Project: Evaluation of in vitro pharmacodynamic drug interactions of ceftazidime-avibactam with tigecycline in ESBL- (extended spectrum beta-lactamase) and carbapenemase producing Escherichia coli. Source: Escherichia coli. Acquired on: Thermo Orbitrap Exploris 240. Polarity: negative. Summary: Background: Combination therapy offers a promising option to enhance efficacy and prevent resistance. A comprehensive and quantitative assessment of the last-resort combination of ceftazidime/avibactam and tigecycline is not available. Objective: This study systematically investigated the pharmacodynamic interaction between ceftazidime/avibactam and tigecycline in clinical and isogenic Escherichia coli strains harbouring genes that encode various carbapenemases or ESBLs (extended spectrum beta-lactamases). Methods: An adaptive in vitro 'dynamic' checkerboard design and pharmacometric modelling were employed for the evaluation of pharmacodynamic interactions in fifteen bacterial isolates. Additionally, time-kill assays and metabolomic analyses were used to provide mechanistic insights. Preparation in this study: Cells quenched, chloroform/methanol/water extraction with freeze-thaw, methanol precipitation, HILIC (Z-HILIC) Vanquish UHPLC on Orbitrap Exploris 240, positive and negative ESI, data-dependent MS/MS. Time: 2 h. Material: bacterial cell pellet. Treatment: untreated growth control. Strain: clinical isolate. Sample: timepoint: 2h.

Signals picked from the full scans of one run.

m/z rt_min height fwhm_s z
159.068 2.21 1.1e5 6 -
141.017 2.24 1.1e6 13 -
65.015 2.24 6.9e5 4 -
126.953 2.24 1.8e5 4 -
121.030 2.25 1.8e5 9 -
115.040 2.26 4.4e5 6 -
136.863 2.26 3.3e5 4 -
131.072 2.28 3.0e5 24 -
170.024 2.30 1.0e5 9 -
231.946 2.31 3.6e5 9 1
197.043 2.31 3.6e5 8 -
83.025 2.32 1.3e6 19 -
65.015 2.32 1.2e6 7 -
109.041 2.32 5.4e5 3 -
107.036 2.32 3.7e5 3 -
145.052 2.32 3.4e5 3 -
107.045 2.32 3.2e5 3 -
124.052 2.32 3.1e5 4 -
132.057 2.32 2.6e5 3 -
92.026 2.32 2.1e5 4 -
130.041 2.32 1.9e5 3 -
157.052 2.32 1.8e5 4 -
133.052 2.32 1.8e5 3 -
120.057 2.32 1.7e5 3 -
186.079 2.32 1.6e5 3 -
131.037 2.32 1.5e5 3 -
148.052 2.32 1.5e5 3 -
118.041 2.32 1.5e5 3 -
105.046 2.32 1.4e5 3 -
159.068 2.32 1.3e5 4 -
121.052 2.32 1.1e5 3 -
147.068 2.32 1.1e5 4 -
136.052 2.32 1.1e5 3 -
110.036 2.32 1.0e5 3 -
122.036 2.32 9.8e4 10 -
138.067 2.32 9.7e4 4 -
66.010 2.32 9.7e4 3 -
144.057 2.32 9.5e4 3 -
150.067 2.32 9.4e4 3 -
107.025 2.32 8.9e4 3 -
90.010 2.32 8.8e4 4 -
134.073 2.32 7.9e4 3 -
173.084 2.32 7.9e4 4 -
61.018 2.35 2.1e6 4 -
132.868 2.36 1.4e6 84 -
136.863 2.36 3.4e5 8 -
145.052 2.39 2.3e5 2 -
131.072 2.41 4.7e5 14 1
134.866 2.42 3.4e5 128 -
309.170 2.42 8.7e4 12 -
61.018 2.43 2.1e6 8 -
329.085 2.43 2.0e6 8 1
398.169 2.43 8.0e4 8 1
266.090 2.44 1.4e6 8 1
312.095 2.44 9.5e5 8 1
136.863 2.44 3.0e5 3 -
171.068 2.44 2.8e5 3 -
186.079 2.44 2.0e5 3 -
157.052 2.44 1.6e5 6 -
213.090 2.44 1.6e5 3 -
194.974 2.44 1.5e5 6 -
159.068 2.44 1.5e5 5 -
198.079 2.44 1.4e5 3 -
225.090 2.44 1.3e5 4 -
172.063 2.44 1.3e5 3 -
183.068 2.44 1.0e5 6 -
175.063 2.44 9.8e4 3 -
275.012 2.44 9.7e4 6 -
200.094 2.44 9.2e4 3 -
184.063 2.44 8.7e4 4 -
210.079 2.44 8.5e4 5 -
173.083 2.44 8.3e4 4 -
82.954 2.45 3.1e5 4 -
121.030 2.45 2.0e5 11 -
65.015 2.46 6.5e5 9 -
145.052 2.46 1.4e5 3 -
305.067 2.46 1.3e5 9 -
84.951 2.46 9.5e4 5 -
133.992 2.48 2.3e5 4 -
106.041 2.50 1.0e6 4 -
135.031 2.50 5.3e5 14 -
73.030 2.53 9.7e5 4 -
83.025 2.53 6.3e5 4 -
133.992 2.53 6.0e5 3 -
136.863 2.53 3.3e5 5 -
141.017 2.55 1.1e6 8 -
61.018 2.57 2.0e6 3 -
83.025 2.58 8.2e5 8 -
65.015 2.58 6.2e5 3 -
107.045 2.58 1.4e5 3 -
145.052 2.58 1.4e5 3 -
132.057 2.58 1.3e5 3 -
171.068 2.58 1.2e5 3 -
130.041 2.58 1.1e5 3 -
163.063 2.58 1.0e5 3 -
157.052 2.58 9.2e4 5 -
159.068 2.58 8.8e4 3 -
194.974 2.58 8.7e4 4 -
141.017 2.60 1.1e6 11 -
156.991 2.60 3.0e5 43 -
196.853 2.60 1.0e5 11 -
197.852 2.60 7.9e4 12 -
194.906 2.61 2.7e5 18 -
168.836 2.61 2.4e5 11 -
170.833 2.62 3.6e5 13 -
182.922 2.62 1.2e5 21 -
135.031 2.64 7.3e5 2 -
65.015 2.64 5.5e5 3 -
94.995 2.64 2.1e5 6 -
172.830 2.65 1.7e5 13 1
185.082 2.65 9.2e4 14 -
155.002 2.66 5.0e5 21 -
136.863 2.67 3.2e5 5 -
65.015 2.69 7.9e5 2 -
109.041 2.69 4.7e5 7 1
107.036 2.69 3.7e5 3 -
145.052 2.69 3.0e5 3 -
107.045 2.69 2.8e5 5 -
132.057 2.69 2.4e5 3 -
130.041 2.69 1.9e5 3 -
171.068 2.69 1.8e5 3 -
133.052 2.69 1.7e5 8 -
186.079 2.69 1.4e5 3 -
118.041 2.69 1.4e5 7 -
159.068 2.69 1.4e5 3 -
163.063 2.69 1.4e5 11 -
131.036 2.69 1.3e5 4 -
121.052 2.69 1.1e5 3 -
148.052 2.69 1.0e5 3 -
105.046 2.69 1.0e5 4 -
150.067 2.69 8.6e4 7 -
147.068 2.69 8.1e4 11 -
172.063 2.69 7.9e4 3 -
224.804 2.70 8.6e4 5 -
61.018 2.71 2.1e6 9 -
106.041 2.73 2.3e6 3 -
376.165 2.74 1.5e5 11 1
282.039 2.75 1.1e5 9 -
61.018 2.76 2.0e6 4 -
403.184 2.76 2.2e5 11 -
157.052 2.76 1.0e5 7 -
159.068 2.76 9.2e4 4 -
379.101 2.77 4.4e5 7 1
217.034 2.77 1.5e5 10 -
145.052 2.77 1.4e5 2 -
303.084 2.77 1.1e5 7 -
61.018 2.78 2.1e6 6 -
121.030 2.78 1.2e6 9 1
73.030 2.78 1.1e6 44 -
281.036 2.78 1.1e6 9 -
293.052 2.78 5.0e5 9 1
234.928 2.78 1.0e5 11 -
340.188 2.79 3.9e5 10 -
309.026 2.79 2.7e5 8 1
232.930 2.79 2.0e5 9 -
115.004 2.80 1.9e5 14 -
332.992 2.80 9.1e4 9 -
220.009 2.81 2.6e5 12 1
136.028 2.81 1.1e5 9 -
171.008 2.81 1.1e5 9 -
234.957 2.81 8.8e4 10 -
192.990 2.82 1.0e5 11 -
136.863 2.83 3.2e5 7 -
65.015 2.86 1.1e6 16 -
90.010 2.86 8.8e4 2 -
146.966 2.88 5.2e5 9 -
136.863 2.88 3.6e5 11 -
169.834 2.88 2.1e5 4 -
71.014 2.88 1.0e5 20 -
61.018 2.89 2.0e6 4 -
129.019 2.91 1.1e5 18 -
110.976 2.92 4.2e5 5 -
105.038 2.92 1.2e5 9 -
194.974 2.93 8.5e4 2 -
146.966 2.94 5.9e5 4 -
157.051 2.96 9.8e4 22 -
146.966 2.97 6.7e5 3 -
174.829 2.97 9.2e4 16 -
170.833 2.98 4.9e5 15 -
172.830 2.98 2.2e5 15 -
172.098 2.99 1.5e5 9 -
61.018 3.00 2.0e6 2 -
65.015 3.01 8.4e5 16 -
145.052 3.01 2.2e5 4 -
107.036 3.01 2.1e5 4 -
132.057 3.01 2.0e5 4 -
194.856 3.01 1.6e5 9 -
133.052 3.01 1.2e5 4 -
120.057 3.01 1.2e5 4 -
159.068 3.01 1.1e5 4 -
118.041 3.01 1.1e5 5 -
131.036 3.01 9.9e4 3 -
65.999 3.01 9.4e4 5 -
157.052 3.01 7.9e4 4 -
106.041 3.03 2.3e6 2 1
61.018 3.03 2.0e6 8 -
229.156 3.03 9.6e4 13 -
83.025 3.04 7.0e5 7 -
180.924 3.05 3.2e5 45 -
168.836 3.05 3.2e5 15 -
141.017 3.06 1.1e6 24 -
156.991 3.06 3.1e5 26 -
121.030 3.06 1.1e5 19 -
155.002 3.09 4.7e5 18 -
136.863 3.13 2.8e5 7 -
61.018 3.14 2.0e6 3 -
194.856 3.14 5.6e5 9 -
196.853 3.15 3.9e5 10 -
195.855 3.15 2.6e5 9 -
198.851 3.15 1.4e5 10 -
136.863 3.16 2.9e5 3 -
217.878 3.16 1.6e5 8 -
146.966 3.17 1.9e6 11 -
209.949 3.17 1.6e6 6 1
243.899 3.17 1.1e6 6 -
245.895 3.17 4.0e5 6 -
197.852 3.17 3.1e5 9 -
198.904 3.17 1.5e5 5 -
145.052 3.17 1.5e5 3 -
244.897 3.18 1.1e6 5 1
221.875 3.18 9.1e5 6 -
223.873 3.18 5.3e5 6 -
159.887 3.18 2.2e5 7 -
248.894 3.18 2.1e5 4 -
161.914 3.18 1.8e5 6 -
225.870 3.18 1.1e5 6 -
250.892 3.18 8.9e4 5 -
162.940 3.18 8.8e4 7 -
199.849 3.19 8.8e4 9 -
61.018 3.24 1.9e6 3 -
155.002 3.25 4.8e5 10 -
136.863 3.25 2.7e5 5 -
182.922 3.27 1.2e5 45 -
65.015 3.28 3.6e5 4 -
83.025 3.29 1.1e6 7 -
107.036 3.29 3.0e5 3 -
145.052 3.29 2.5e5 3 -
107.044 3.29 2.2e5 3 -
130.041 3.29 1.7e5 3 -
186.079 3.29 1.6e5 3 -
159.068 3.29 1.3e5 2 -
105.046 3.29 1.1e5 3 -
110.036 3.29 9.7e4 6 -
204.935 3.29 8.9e4 3 -
213.090 3.29 8.2e4 4 -
147.068 3.29 7.9e4 3 -
65.015 3.31 7.6e5 6 -
129.056 3.31 2.3e5 15 1
61.018 3.32 1.9e6 4 -
99.009 3.33 1.1e6 7 1
136.863 3.33 2.7e5 8 -
173.829 3.33 1.4e5 23 -
169.834 3.34 1.0e6 23 -
171.832 3.34 4.1e5 23 -
213.038 3.34 9.4e4 13 -
99.009 3.36 1.2e6 6 1
61.018 3.37 2.0e6 7 -
167.837 3.37 1.1e6 24 -
208.935 3.37 1.1e5 25 -
131.035 3.38 5.2e5 9 1
155.002 3.38 5.0e5 7 -
196.994 3.40 8.5e4 33 -
83.025 3.41 1.2e6 10 -
109.041 3.41 4.4e5 2 -
171.068 3.41 3.9e5 2 -
91.030 3.41 3.1e5 2 -
107.036 3.41 3.0e5 2 -
194.974 3.41 2.8e5 2 -
145.052 3.41 2.8e5 2 -
186.079 3.41 2.6e5 2 -
124.052 3.41 2.6e5 2 -
132.057 3.41 2.5e5 2 -
157.052 3.41 2.4e5 2 -
159.068 3.41 2.2e5 2 -
92.025 3.41 1.8e5 2 -
130.041 3.41 1.8e5 2 -
133.052 3.41 1.7e5 2 -
163.063 3.41 1.7e5 2 -
198.079 3.41 1.6e5 2 -
120.057 3.41 1.4e5 2 -
213.090 3.41 1.4e5 2 -
172.063 3.41 1.4e5 2 -
131.036 3.41 1.4e5 2 -
275.011 3.41 1.4e5 5 -
118.041 3.41 1.3e5 2 -
225.090 3.41 1.3e5 2 -
173.084 3.41 1.3e5 2 -
82.030 3.41 1.2e5 3 -
196.972 3.41 1.2e5 2 -
210.079 3.41 1.1e5 2 -
121.052 3.41 1.1e5 2 -
189.078 3.41 1.0e5 2 -
204.935 3.41 1.0e5 4 -
175.063 3.41 1.0e5 2 -
184.063 3.41 1.0e5 2 -
136.052 3.41 9.8e4 2 -
97.041 3.41 9.6e4 6 -
185.084 3.41 9.4e4 2 -
183.068 3.41 9.2e4 2 -
205.073 3.41 9.1e4 2 -
147.068 3.41 9.0e4 2 -
105.046 3.41 8.9e4 2 -
122.036 3.41 8.8e4 2 -
123.057 3.41 8.8e4 2 -
148.052 3.41 8.6e4 2 -
200.094 3.41 8.3e4 2 -
95.025 3.41 8.2e4 4 -
212.094 3.41 8.2e4 2 -
161.084 3.41 8.1e4 2 -
65.015 3.42 1.2e6 4 -
90.010 3.42 8.2e4 3 -
146.966 3.43 6.2e5 7 -
136.863 3.43 3.2e5 6 -
232.925 3.43 1.1e5 29 -
121.030 3.44 1.1e5 9 -
172.958 3.46 1.6e5 30 -
156.991 3.47 3.0e5 11 -
116.929 3.48 2.9e5 70 -
61.018 3.49 2.0e6 3 -
65.999 3.50 1.2e5 4 -
198.079 3.50 9.3e4 4 -
134.036 3.50 8.8e4 4 -
203.940 3.51 2.3e5 4 -
194.974 3.51 1.7e5 4 -
205.937 3.51 1.1e5 4 -
275.011 3.51 9.0e4 4 -
61.018 3.53 1.9e6 5 -
156.991 3.53 2.8e5 5 -
141.017 3.56 1.1e6 37 -
155.002 3.56 4.9e5 12 -
136.863 3.56 2.6e5 6 -
61.018 3.59 2.0e6 3 -
73.030 3.59 1.0e6 9 -
66.010 3.59 8.0e4 3 -
73.030 3.62 1.0e6 4 -
136.863 3.63 2.6e5 3 -
61.018 3.66 2.1e6 18 -
136.863 3.68 2.6e5 4 -
121.030 3.68 9.7e4 13 -
171.832 3.68 8.0e4 5 -
155.002 3.70 4.9e5 9 -
250.952 3.70 2.7e5 19 -
73.030 3.71 1.1e6 4 -
83.025 3.72 1.1e6 14 -
65.015 3.72 7.4e5 10 -
107.036 3.72 3.2e5 6 -
145.052 3.72 2.1e5 11 -
132.057 3.72 2.0e5 4 -
118.041 3.72 1.4e5 8 -
147.068 3.72 8.0e4 3 -
151.022 3.73 9.7e4 7 -
214.022 3.75 4.2e5 20 -
158.939 3.75 1.2e5 153 -
152.030 3.76 7.5e5 10 1
179.035 3.77 1.5e5 11 1
151.023 3.77 1.0e5 8 -
241.120 3.78 5.5e5 12 1
141.017 3.79 1.0e6 4 -
152.023 3.79 2.0e5 16 1
364.982 3.79 1.7e5 14 -
121.030 3.79 1.0e5 14 -
248.925 3.80 2.8e5 16 -
171.068 3.80 2.4e5 6 -
186.079 3.80 1.5e5 7 -
159.068 3.80 1.2e5 16 -
213.090 3.80 1.1e5 2 -
172.063 3.80 1.1e5 7 -
210.079 3.80 8.2e4 4 -
225.090 3.80 8.1e4 8 -
198.079 3.80 8.0e4 7 -
73.030 3.81 1.2e6 17 -
236.004 3.81 2.5e5 22 -
325.042 3.82 6.5e5 14 1
341.016 3.82 2.8e5 13 1
250.923 3.82 2.1e5 15 -
108.020 3.83 2.1e5 16 -
61.018 3.84 2.1e6 3 -
83.025 3.88 7.3e5 2 -
65.015 3.88 5.3e5 2 -
61.018 3.91 2.0e6 5 -
136.863 3.91 2.5e5 13 -
141.017 3.92 1.0e6 7 -
83.025 3.93 7.6e5 3 -
83.025 3.96 9.8e5 4 -
109.041 3.96 4.2e5 3 -
107.036 3.96 2.4e5 3 -
145.052 3.96 2.2e5 3 -
107.045 3.96 1.7e5 3 -
132.057 3.96 1.7e5 4 -
194.974 3.96 1.5e5 5 -
130.041 3.96 1.2e5 4 -
163.063 3.96 1.1e5 4 -
159.068 3.96 9.9e4 4 -
133.052 3.96 9.9e4 4 -
118.041 3.96 9.2e4 4 -
131.036 3.96 9.1e4 3 -
186.079 3.96 8.6e4 4 -
121.052 3.96 8.3e4 3 -
148.052 3.96 8.2e4 4 -
147.068 3.96 8.1e4 4 -
